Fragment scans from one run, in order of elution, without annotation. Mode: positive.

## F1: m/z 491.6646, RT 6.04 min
 mass/charge    abundance
    105.0359          472
    149.0628          712
    150.0660           70
    179.0047           45
    197.0159           85
    215.0270          135
    267.0589           74
    285.0700           99
    334.1023         1000
    335.1056          125
    371.0868          127
    389.0991          104
    475.1148          298
    476.1176           89

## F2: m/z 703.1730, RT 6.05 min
 mass/charge    abundance
    149.0625           55
    285.0695           53
    389.0537          171
    391.0529           45
    407.0641         1000
    408.0664          186
    409.0616          294
    410.0650           52

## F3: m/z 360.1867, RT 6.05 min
 mass/charge    abundance
    105.0359          407
    106.0392           45
    149.0624         1000
    150.0654          117
    163.0789          130

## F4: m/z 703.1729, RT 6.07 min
 mass/charge    abundance
    389.0539          165
    407.0638         1000
    408.0670          215
    409.0604          297

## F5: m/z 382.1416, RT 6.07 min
 mass/charge    abundance
    105.0365          225
    149.0618          247
    150.0671          123
    179.0046           66
    197.0125          104
    215.0265           68
    285.0685           73
    355.2256           88
    382.1393         1000

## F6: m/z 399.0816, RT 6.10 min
 mass/charge    abundance
    105.0355          325
    149.0630         1000
    160.9946          130
    179.0043          307
    197.0148          596
    215.0260          947
    265.1368          122
    267.0601          152
    285.0689          230
    355.2184          163
    371.0855          207
    373.2333          318
    389.0929           97
    399.0804          333

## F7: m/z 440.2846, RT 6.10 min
 mass/charge    abundance
    105.0357          253
    149.0625          577
    197.0160          298
    215.0270          385
    265.1355          213
    267.0585          172
    268.2678          191
    285.0684          275
    299.2646         1000
    300.2668          229
    371.0888          172
    373.2319          419
    399.0823          597
    417.0916          285

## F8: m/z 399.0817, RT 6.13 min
 mass/charge    abundance
    105.0362          368
    149.0622         1000
    160.9949          112
    179.0048          283
    197.0164          562
    198.0205           65
    215.0262          850
    247.1273           72
    265.1355           94
    267.0568          133
    285.0659          250
    371.0845          140
    373.2365           96
    399.0815          344

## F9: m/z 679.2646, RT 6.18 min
 mass/charge    abundance
    337.1104          473
    338.1153           88
    365.1428         1000
    366.1458          224

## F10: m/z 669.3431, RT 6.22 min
 mass/charge    abundance
    247.0903           47
    261.1048           46
    337.1118          788
    338.1117          138
    353.0947           46
    353.2055           56
    355.2231          212
    356.2242           41
    371.2214          101
    373.2340         1000
    374.2351          207
    391.2436          395
    392.2499           60
    669.3438          199

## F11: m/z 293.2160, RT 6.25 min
 mass/charge    abundance
     93.0722           58
     95.0511           97
    105.0371           56
    121.0662          124
    151.1147          281
    160.9964           56
    165.1305          110
    179.0057          119
    197.0166          117
    215.0265          170
    229.1172           58
    247.1290          112
    265.1357          140
    293.2172         1000

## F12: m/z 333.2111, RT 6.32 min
 mass/charge    abundance
    105.0363          343
    149.0629         1000
    150.0654          130
    215.0262           43

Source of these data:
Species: Homo sapiens
Mass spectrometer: maXis
Preparation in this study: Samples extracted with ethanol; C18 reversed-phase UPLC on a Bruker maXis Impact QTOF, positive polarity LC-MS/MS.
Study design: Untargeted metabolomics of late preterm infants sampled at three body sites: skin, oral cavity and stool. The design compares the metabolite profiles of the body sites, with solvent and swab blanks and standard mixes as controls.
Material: feces
Method: C18 RP-UPLC maXis Impact positive mode
Clinical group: healthy late preterm infant
Repository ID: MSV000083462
